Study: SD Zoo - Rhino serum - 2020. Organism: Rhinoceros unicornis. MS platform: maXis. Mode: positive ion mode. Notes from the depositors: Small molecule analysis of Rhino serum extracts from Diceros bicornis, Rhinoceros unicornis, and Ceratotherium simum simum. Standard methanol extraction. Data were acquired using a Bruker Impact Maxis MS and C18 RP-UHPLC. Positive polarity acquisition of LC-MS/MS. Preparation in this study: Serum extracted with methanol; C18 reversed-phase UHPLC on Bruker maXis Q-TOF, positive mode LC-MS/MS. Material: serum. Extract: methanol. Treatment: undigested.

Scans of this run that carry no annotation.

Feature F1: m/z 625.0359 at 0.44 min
strong (>30%): 622.029
medium (5-30%): 540.006 623.032
weak (<5%): 331.954 351.960 393.969 413.978 415.971 455.987 475.993 477.989 541.008 558.018

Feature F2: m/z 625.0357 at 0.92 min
strong (>30%): 622.029
medium (5-30%): 540.006 623.031
weak (<5%): 289.945 331.955 393.971 413.980 415.973 455.988 475.994 477.990 541.005 558.016

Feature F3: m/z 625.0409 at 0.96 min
strong (>30%): 622.029
medium (5-30%): 540.006 623.032
weak (<5%): 331.955 351.960 393.970 413.978 415.973 455.988 475.995 477.989 541.010 558.016

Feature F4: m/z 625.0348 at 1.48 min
strong (>30%): 622.029
medium (5-30%): 477.990 540.006 623.033
weak (<5%): 331.955 351.961 393.972 413.976 415.973 455.990 475.994 541.011 558.018

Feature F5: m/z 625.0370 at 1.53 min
strong (>30%): 622.029
medium (5-30%): 540.006 623.032
weak (<5%): 331.956 351.959 393.972 413.975 415.972 455.988 475.993 477.990 541.010 558.016

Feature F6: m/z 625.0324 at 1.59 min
strong (>30%): 622.029
medium (5-30%): 477.991 540.006 623.032
weak (<5%): 331.954 351.961 393.971 413.977 415.972 455.988 475.995 541.008 558.017

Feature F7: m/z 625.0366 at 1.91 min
strong (>30%): 622.029
medium (5-30%): 540.006 623.032
weak (<5%): 331.954 351.959 393.971 413.978 415.972 455.986 475.994 477.988 541.007 558.017

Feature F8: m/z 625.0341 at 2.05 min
strong (>30%): 622.029
medium (5-30%): 540.007 623.032
weak (<5%): 331.953 351.961 393.970 413.977 415.974 455.986 475.993 477.991 541.010 558.017

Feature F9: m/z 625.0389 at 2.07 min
strong (>30%): 622.029
medium (5-30%): 540.006 623.032
weak (<5%): 331.953 393.971 413.976 415.974 455.988 475.995 477.990 541.010 558.017

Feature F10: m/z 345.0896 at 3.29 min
strong (>30%): 163.032 165.048 285.069
medium (5-30%): 164.038 252.087 299.081 327.078 345.088
weak (<5%): 133.078 136.019 153.054 166.051 253.094 270.048 287.061 309.070

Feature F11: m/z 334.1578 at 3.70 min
strong (>30%): 164.040 165.048 317.134 334.155
medium (5-30%): 135.080 163.033 166.050 167.044 299.123 316.147 318.138
weak (<5%): 177.046 267.100 268.109

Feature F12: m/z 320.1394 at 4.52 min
strong (>30%): 260.118 320.139
medium (5-30%): 133.075 261.121
weak (<5%): 130.066 142.067 157.077 189.075 202.000 203.116 233.104 234.109 244.085 245.094 246.098 247.113 248.119 262.126 277.152 302.124

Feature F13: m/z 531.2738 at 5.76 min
strong (>30%): 119.086
medium (5-30%): 120.089 133.065 135.080 263.128
weak (<5%): 91.055 107.086 111.045 117.070 129.055 134.069 157.100 264.130

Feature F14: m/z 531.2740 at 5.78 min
strong (>30%): 119.086
medium (5-30%): 120.089 133.065 135.081 263.127
weak (<5%): 83.050 85.030 91.055 107.087 111.044 117.070 129.056 264.131 437.189

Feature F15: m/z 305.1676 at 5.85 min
strong (>30%): 164.040 165.047 305.168
medium (5-30%): 163.033 166.051
weak (<5%): 81.069 106.065 123.080 131.064 131.089 132.071 133.076 150.025 163.975 167.043 287.159

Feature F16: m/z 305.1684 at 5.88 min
strong (>30%): 164.040 165.047 305.167
medium (5-30%): 163.032 166.050
weak (<5%): 107.072 132.068 148.898 159.120 303.313

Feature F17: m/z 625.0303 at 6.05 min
strong (>30%): 622.029
medium (5-30%): 540.007 623.032
weak (<5%): 289.944 331.952 351.959 393.971 413.975 415.970 455.987 475.993 477.989 541.014 558.017

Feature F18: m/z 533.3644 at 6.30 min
strong (>30%): 533.365
medium (5-30%): 477.293 499.280
weak (<5%): 197.079 331.190 495.311 500.273 529.287 531.320

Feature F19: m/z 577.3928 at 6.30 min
strong (>30%): 577.391
medium (5-30%): 493.265 529.282 547.297 557.278
weak (<5%): 123.043 309.184 323.144 511.273 517.282 530.282

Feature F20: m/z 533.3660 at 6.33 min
strong (>30%): 533.365
medium (5-30%): 499.281
weak (<5%): 267.121 477.304 500.276 531.296

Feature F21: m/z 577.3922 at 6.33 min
strong (>30%): 577.392
weak (<5%): 279.123 529.280

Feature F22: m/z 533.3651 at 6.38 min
strong (>30%): 533.365
weak (<5%): 177.093

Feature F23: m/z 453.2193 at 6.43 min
strong (>30%): 421.194 422.199
medium (5-30%): 193.083 365.129 393.197 423.199 453.219
weak (<5%): 145.102 147.118 163.072 173.131 187.150 212.157 225.162 227.175 237.111 241.125 275.160 337.132 349.235 394.209 405.161 437.305

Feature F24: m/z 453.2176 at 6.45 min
strong (>30%): 421.194 422.197
medium (5-30%): 393.201 423.202 453.222
weak (<5%): 123.042 147.117 153.052 163.072 165.047 181.085 223.091 237.080 257.152 275.165 321.105 363.167 365.147 394.205 405.166 424.191 437.309 451.271

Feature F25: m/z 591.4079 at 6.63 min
strong (>30%): 591.409
medium (5-30%): 179.029
weak (<5%): 119.084 135.081 249.145 251.094 561.314

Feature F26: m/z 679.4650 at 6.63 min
strong (>30%): 679.458
medium (5-30%): 367.183
weak (<5%): 317.167

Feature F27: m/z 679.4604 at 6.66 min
strong (>30%): 679.456
weak (<5%): 353.194

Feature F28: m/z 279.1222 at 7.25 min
strong (>30%): 164.040 165.046
medium (5-30%): 106.066 131.057 136.024 163.032 166.036 167.044 215.142
weak (<5%): 105.072 132.065

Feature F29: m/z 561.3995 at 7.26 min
strong (>30%): 561.399
medium (5-30%): 394.198
weak (<5%): 177.092

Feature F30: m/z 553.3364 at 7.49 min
strong (>30%): 553.337
medium (5-30%): 80.950 183.040 197.079 209.076 211.092 223.094 295.151 307.226 373.225 441.212 550.630 551.337
